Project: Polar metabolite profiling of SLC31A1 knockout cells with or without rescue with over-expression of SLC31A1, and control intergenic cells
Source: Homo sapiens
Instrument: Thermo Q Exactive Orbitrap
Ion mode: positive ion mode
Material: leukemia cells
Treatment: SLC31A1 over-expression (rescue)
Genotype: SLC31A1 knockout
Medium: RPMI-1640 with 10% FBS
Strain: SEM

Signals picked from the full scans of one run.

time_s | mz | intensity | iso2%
352 | 758.570 | 4.8e5 | -
352 | 227.139 | 4.7e5 | -
352 | 114.055 | 4.5e5 | -
352 | 138.066 | 4.3e5 | -
352 | 165.077 | 3.1e5 | -
352 | 300.121 | 3.0e5 | -
352 | 784.585 | 2.9e5 | -
352 | 191.093 | 2.9e5 | -
352 | 774.637 | 2.2e5 | -
354 | 118.081 | 2.2e6 | -
354 | 118.081 | 1.4e6 | -
354 | 804.944 | 5.7e5 | -
354 | 86.099 | 4.7e5 | -
354 | 195.088 | 4.5e5 | -
354 | 158.045 | 4.2e5 | -
354 | 813.685 | 3.7e5 | -
354 | 812.615 | 3.6e5 | -
354 | 313.176 | 3.2e5 | -
354 | 782.569 | 3.0e5 | -
354 | 118.069 | 2.7e5 | -
354 | 269.099 | 2.4e5 | -
354 | 211.169 | 2.3e5 | -
354 | 134.070 | 2.2e5 | -
354 | 284.099 | 2.1e5 | -
354 | 126.055 | 2.0e5 | -
354 | 161.082 | 2.0e5 | -
355 | 118.052 | 1.2e6 | -
355 | 207.124 | 6.0e5 | -
355 | 734.569 | 5.1e5 | -
355 | 118.098 | 4.6e5 | -
355 | 244.191 | 4.5e5 | -
355 | 164.067 | 3.2e5 | -
355 | 235.082 | 3.1e5 | -
355 | 112.112 | 2.2e5 | -
355 | 154.044 | 2.0e5 | -
357 | 118.094 | 5.1e5 | -
357 | 86.099 | 4.5e5 | -
357 | 132.110 | 3.6e5 | -
357 | 138.122 | 3.1e5 | -
357 | 517.422 | 2.6e5 | -
357 | 126.091 | 2.4e5 | -
357 | 370.332 | 2.1e5 | -
357 | 132.112 | 2.1e5 | -
359 | 118.051 | 9.3e5 | -
359 | 132.098 | 9.3e5 | -
359 | 118.119 | 8.9e5 | -
359 | 154.061 | 8.8e5 | -
359 | 149.023 | 5.2e5 | -
359 | 200.103 | 4.5e5 | -
359 | 140.068 | 4.4e5 | -
359 | 74.087 | 3.3e5 | -
359 | 125.107 | 2.8e5 | -
359 | 191.103 | 2.3e5 | -
359 | 366.300 | 2.2e5 | -
359 | 432.115 | 2.1e5 | -
359 | 82.065 | 2.1e5 | -
359 | 196.072 | 1.9e5 | -
359 | 155.118 | 1.8e5 | -
359 | 244.166 | 1.8e5 | -
360 | 127.073 | 1.1e6 | -
360 | 118.093 | 9.8e5 | -
360 | 408.972 | 8.5e5 | -
360 | 762.596 | 6.2e5 | -
360 | 118.079 | 5.3e5 | -
360 | 112.039 | 3.0e5 | -
360 | 759.573 | 2.9e5 | -
360 | 240.171 | 1.9e5 | -
360 | 137.112 | 1.8e5 | -
360 | 424.945 | 1.8e5 | -
362 | 217.082 | 1.4e6 | -
362 | 352.321 | 7.1e5 | -
362 | 168.090 | 6.0e5 | -
362 | 132.142 | 4.2e5 | -
362 | 354.337 | 4.2e5 | -
362 | 80.049 | 3.0e5 | -
362 | 212.164 | 3.0e5 | -
362 | 377.251 | 1.8e5 | -
363 | 235.165 | 2.1e6 | -
363 | 119.083 | 2.0e6 | -
363 | 118.100 | 5.7e5 | -
363 | 370.234 | 5.6e5 | -
363 | 118.072 | 4.0e5 | -
363 | 118.076 | 3.6e5 | -
363 | 368.316 | 2.6e5 | -
363 | 145.049 | 2.4e5 | -
363 | 437.146 | 2.3e5 | -
363 | 176.139 | 2.1e5 | -
365 | 74.096 | 1.9e6 | -
365 | 118.092 | 1.5e6 | -
365 | 118.074 | 4.5e5 | -
365 | 86.094 | 3.9e5 | -
365 | 230.139 | 2.5e5 | -
366 | 146.154 | 2.4e5 | -
366 | 252.159 | 2.1e5 | -
366 | 809.587 | 1.9e5 | -
368 | 130.159 | 2.9e6 | -
368 | 102.128 | 9.9e5 | -
368 | 226.180 | 8.4e5 | -
368 | 215.139 | 5.9e5 | -
368 | 136.097 | 5.0e5 | -
368 | 139.124 | 2.9e5 | -
370 | 150.066 | 3.1e5 | -
370 | 118.102 | 2.9e5 | -
370 | 663.454 | 2.4e5 | -
370 | 156.051 | 2.3e5 | -
370 | 132.085 | 2.1e5 | -
370 | 154.072 | 2.1e5 | -
370 | 193.159 | 1.9e5 | -
371 | 119.083 | 2.1e6 | -
371 | 415.212 | 2.5e5 | -
371 | 100.076 | 2.3e5 | -
373 | 260.124 | 2.9e5 | -
373 | 151.056 | 2.5e5 | -
373 | 218.066 | 2.5e5 | -
373 | 438.379 | 2.1e5 | -
373 | 212.128 | 1.9e5 | -
374 | 228.196 | 2.9e6 | -
374 | 239.139 | 2.4e6 | -
374 | 90.066 | 1.6e6 | -
374 | 217.104 | 1.5e6 | -
374 | 154.097 | 8.7e5 | -
374 | 157.072 | 6.7e5 | -
374 | 202.180 | 5.9e5 | -
374 | 149.082 | 5.8e5 | -
374 | 114.066 | 4.9e5 | -
374 | 123.066 | 4.5e5 | -
374 | 184.108 | 3.9e5 | -
374 | 858.897 | 3.6e5 | -
374 | 205.108 | 3.0e5 | -
374 | 142.123 | 2.7e5 | -
374 | 232.119 | 2.5e5 | -
374 | 134.071 | 2.3e5 | -
374 | 209.103 | 2.2e5 | -
374 | 197.103 | 2.1e5 | -
374 | 245.114 | 2.1e5 | -
374 | 73.040 | 1.9e5 | -
376 | 146.060 | 9.6e5 | -
376 | 159.091 | 6.1e5 | -
376 | 159.069 | 5.5e5 | -
376 | 228.098 | 5.0e5 | -
376 | 171.028 | 4.5e5 | -
376 | 255.060 | 4.0e5 | -
376 | 132.081 | 3.0e5 | -
376 | 336.326 | 2.5e5 | -
376 | 150.052 | 2.3e5 | -
376 | 270.120 | 2.0e5 | -
376 | 159.023 | 1.9e5 | -
376 | 85.040 | 1.9e5 | -
378 | 109.063 | 2.6e6 | -
378 | 164.092 | 2.1e6 | -
378 | 160.074 | 7.1e5 | -
378 | 159.083 | 5.8e5 | -
378 | 102.066 | 5.4e5 | -
378 | 159.082 | 5.0e5 | -
378 | 155.107 | 3.7e5 | -
378 | 112.059 | 1.8e5 | -
379 | 145.072 | 1.7e6 | -
379 | 182.092 | 1.1e6 | -
379 | 178.123 | 5.9e5 | -
379 | 139.087 | 4.5e5 | -
379 | 214.180 | 4.0e5 | -
379 | 151.058 | 3.2e5 | -
379 | 289.137 | 3.2e5 | -
379 | 150.066 | 2.9e5 | -
379 | 116.045 | 2.8e5 | -
379 | 170.060 | 2.4e5 | -
379 | 157.170 | 2.0e5 | -
379 | 201.038 | 1.8e5 | -
381 | 118.065 | 6.1e5 | -
381 | 563.027 | 5.2e5 | -
381 | 155.075 | 3.9e5 | -
381 | 156.079 | 3.4e5 | -
381 | 87.026 | 1.9e5 | -
382 | 121.069 | 4.2e5 | -
382 | 156.067 | 3.4e5 | -
384 | 118.123 | 2.4e6 | -
384 | 185.065 | 2.1e6 | -
384 | 172.072 | 1.8e6 | -
384 | 183.076 | 8.3e5 | -
384 | 137.045 | 7.4e5 | -
384 | 159.069 | 6.8e5 | -
384 | 107.065 | 5.2e5 | -
384 | 144.081 | 4.4e5 | -
384 | 90.052 | 3.3e5 | -
384 | 150.052 | 3.1e5 | -
384 | 155.045 | 2.9e5 | -
384 | 370.332 | 2.0e5 | -
386 | 158.068 | 2.4e6 | -
386 | 136.062 | 2.3e6 | -
386 | 152.054 | 2.2e6 | -
386 | 155.069 | 2.1e6 | -
386 | 142.097 | 1.0e6 | -
386 | 311.119 | 9.0e5 | -
386 | 282.120 | 8.2e5 | -
386 | 199.105 | 2.6e5 | -
386 | 117.102 | 2.5e5 | -
386 | 169.076 | 2.5e5 | -
386 | 204.106 | 2.2e5 | -
386 | 105.056 | 1.9e5 | -
386 | 112.063 | 1.8e5 | -
387 | 140.044 | 6.8e5 | -
387 | 173.056 | 3.5e5 | -
387 | 158.076 | 2.5e5 | -
389 | 72.044 | 3.1e6 | -
389 | 185.092 | 1.6e6 | -
389 | 113.071 | 1.1e6 | -
389 | 168.138 | 6.7e5 | -
389 | 135.028 | 6.5e5 | -
389 | 254.102 | 4.5e5 | -
389 | 218.103 | 4.4e5 | -
389 | 138.076 | 3.9e5 | -
389 | 230.102 | 3.8e5 | -
389 | 90.058 | 3.7e5 | -
389 | 169.133 | 3.2e5 | -
389 | 225.123 | 2.3e5 | -
389 | 91.052 | 2.3e5 | -
389 | 195.123 | 2.1e5 | -
389 | 306.054 | 1.8e5 | -
390 | 119.081 | 7.6e5 | -
390 | 218.175 | 6.4e5 | -
390 | 264.130 | 3.0e5 | -
392 | 150.112 | 1.0e6 | -
392 | 170.118 | 7.6e5 | -
392 | 222.097 | 3.8e5 | -
393 | 137.071 | 6.1e5 | -
393 | 74.060 | 3.2e5 | -
393 | 328.187 | 2.5e5 | -
393 | 289.120 | 2.2e5 | -
393 | 232.082 | 2.0e5 | -
395 | 103.058 | 6.0e5 | -
395 | 263.050 | 3.9e5 | -
395 | 141.071 | 3.2e5 | -
395 | 159.086 | 2.6e5 | -
395 | 126.074 | 2.4e5 | -
395 | 178.097 | 2.1e5 | -
397 | 456.917 | 3.1e5 | -
397 | 185.073 | 2.9e5 | -
397 | 233.150 | 2.4e5 | -
397 | 159.130 | 1.9e5 | -
398 | 194.102 | 1.3e6 | -
398 | 176.092 | 1.2e6 | -
398 | 95.060 | 1.1e6 | -
398 | 159.083 | 6.6e5 | -
398 | 141.072 | 5.5e5 | -
398 | 195.088 | 5.1e5 | -
398 | 161.080 | 5.0e5 | -
398 | 142.063 | 4.8e5 | -
398 | 164.082 | 3.9e5 | -
398 | 90.058 | 3.3e5 | -
398 | 237.054 | 2.6e5 | -
398 | 186.095 | 2.2e5 | -
398 | 173.137 | 2.0e5 | -
400 | 186.160 | 1.1e6 | -
400 | 182.067 | 5.5e5 | -
400 | 441.947 | 2.4e5 | -
400 | 242.223 | 1.8e5 | -
401 | 204.134 | 5.1e5 | -
401 | 102.091 | 3.1e5 | -
401 | 141.059 | 2.2e5 | -
401 | 185.201 | 2.1e5 | -
403 | 128.953 | 2.2e5 | -
405 | 160.017 | 4.6e5 | -
405 | 199.001 | 3.4e5 | -
405 | 166.107 | 2.4e5 | -
406 | 158.154 | 2.2e6 | -
406 | 440.944 | 1.4e6 | -
406 | 132.095 | 4.2e5 | -
406 | 244.129 | 3.8e5 | -
406 | 181.028 | 3.3e5 | -
406 | 196.108 | 2.8e5 | -
406 | 459.976 | 1.9e5 | -
408 | 152.057 | 1.1e6 | -
408 | 205.104 | 9.6e5 | -
408 | 601.335 | 6.6e5 | -
408 | 145.072 | 6.4e5 | -
408 | 133.072 | 5.1e5 | -
408 | 177.088 | 4.1e5 | -
408 | 82.053 | 3.7e5 | -
409 | 165.051 | 2.2e6 | 13
409 | 335.106 | 8.3e5 | -
409 | 243.060 | 5.3e5 | -
409 | 175.090 | 4.8e5 | -
409 | 166.123 | 4.1e5 | -
409 | 206.077 | 3.1e5 | -
409 | 286.661 | 2.7e5 | -
409 | 431.385 | 2.4e5 | -
411 | 198.087 | 1.3e6 | -
411 | 227.102 | 8.4e5 | -
411 | 261.121 | 5.4e5 | -
411 | 413.142 | 5.2e5 | -
411 | 257.053 | 4.4e5 | -
411 | 184.060 | 3.4e5 | -
411 | 257.097 | 3.4e5 | -
411 | 245.149 | 2.6e5 | -
411 | 226.119 | 2.6e5 | -
411 | 295.050 | 2.4e5 | -
411 | 207.047 | 2.1e5 | -
413 | 203.103 | 2.6e6 | -
413 | 204.044 | 2.2e6 | -
413 | 164.092 | 2.1e6 | -
413 | 458.125 | 1.7e6 | -
413 | 253.129 | 9.8e5 | -
413 | 229.155 | 6.7e5 | -
413 | 186.087 | 6.4e5 | -
413 | 267.109 | 6.0e5 | -
413 | 433.139 | 4.9e5 | -
413 | 286.105 | 4.8e5 | -
413 | 268.091 | 4.5e5 | -
413 | 280.139 | 4.4e5 | -
413 | 242.113 | 4.2e5 | -
413 | 267.098 | 4.0e5 | -
413 | 215.103 | 3.6e5 | -
413 | 212.103 | 2.9e5 | -
413 | 239.106 | 2.8e5 | -
413 | 237.087 | 2.8e5 | -
413 | 262.129 | 2.6e5 | -
413 | 167.081 | 2.4e5 | -
413 | 174.039 | 2.3e5 | -
413 | 179.081 | 2.0e5 | -
413 | 206.103 | 1.9e5 | -
413 | 426.943 | 1.8e5 | -
414 | 201.087 | 2.7e6 | -
414 | 234.077 | 2.4e6 | -
414 | 144.065 | 1.9e6 | -
414 | 371.193 | 1.3e6 | -
414 | 245.077 | 1.3e6 | -
414 | 653.104 | 1.2e6 | -
414 | 213.087 | 1.0e6 | -
414 | 410.969 | 9.1e5 | -
414 | 230.113 | 8.9e5 | -
414 | 107.060 | 7.2e5 | -
414 | 374.023 | 7.0e5 | -
414 | 776.968 | 6.4e5 | -
414 | 208.064 | 5.7e5 | -
414 | 250.051 | 5.0e5 | -
414 | 336.065 | 4.9e5 | -
414 | 370.016 | 4.7e5 | -
414 | 806.942 | 4.5e5 | -
414 | 227.043 | 4.4e5 | -
414 | 238.074 | 4.3e5 | -
414 | 230.066 | 4.0e5 | -
414 | 181.061 | 3.8e5 | -
414 | 186.040 | 3.6e5 | -
414 | 492.961 | 3.5e5 | -
414 | 488.005 | 3.4e5 | -
414 | 149.076 | 3.2e5 | -
414 | 245.993 | 3.0e5 | -
414 | 259.092 | 3.0e5 | -
414 | 193.134 | 2.8e5 | -
414 | 233.113 | 2.7e5 | -
414 | 195.076 | 2.6e5 | -
414 | 206.066 | 2.5e5 | -
414 | 101.107 | 2.4e5 | -
414 | 272.124 | 1.9e5 | -
416 | 227.064 | 1.8e6 | -
416 | 559.999 | 1.6e6 | 44
416 | 280.090 | 1.6e6 | -
416 | 153.066 | 1.6e6 | -
416 | 185.056 | 1.3e6 | -
416 | 209.067 | 1.3e6 | -
416 | 215.066 | 1.3e6 | -
416 | 172.060 | 1.3e6 | -
416 | 148.050 | 1.2e6 | -
416 | 258.108 | 1.2e6 | -
416 | 135.055 | 1.1e6 | -
416 | 169.061 | 1.1e6 | -
416 | 119.016 | 9.1e5 | -
416 | 165.027 | 8.8e5 | -
416 | 192.087 | 8.5e5 | -
416 | 229.082 | 7.7e5 | -
416 | 183.077 | 7.1e5 | -
416 | 186.076 | 6.7e5 | -
416 | 156.077 | 5.9e5 | -
416 | 160.097 | 5.5e5 | -
416 | 293.023 | 4.9e5 | -
416 | 284.113 | 4.9e5 | -
416 | 196.072 | 4.8e5 | -
416 | 201.051 | 4.8e5 | -
416 | 365.998 | 4.7e5 | -
416 | 367.005 | 4.7e5 | -
416 | 214.082 | 4.6e5 | -
416 | 180.077 | 4.5e5 | -
416 | 156.065 | 4.4e5 | -
416 | 176.038 | 4.4e5 | -
416 | 138.055 | 4.2e5 | -
416 | 367.198 | 4.1e5 | -
416 | 107.024 | 4.1e5 | -
416 | 243.097 | 4.0e5 | -
416 | 74.024 | 3.7e5 | -
416 | 430.001 | 3.6e5 | -
416 | 144.042 | 3.6e5 | -
416 | 128.047 | 3.5e5 | -
416 | 284.160 | 3.5e5 | -
416 | 336.023 | 3.3e5 | -
416 | 240.098 | 3.2e5 | -
416 | 226.071 | 3.2e5 | -
416 | 226.082 | 3.2e5 | -
416 | 327.166 | 3.2e5 | -
416 | 256.093 | 3.1e5 | -
416 | 126.055 | 3.0e5 | -
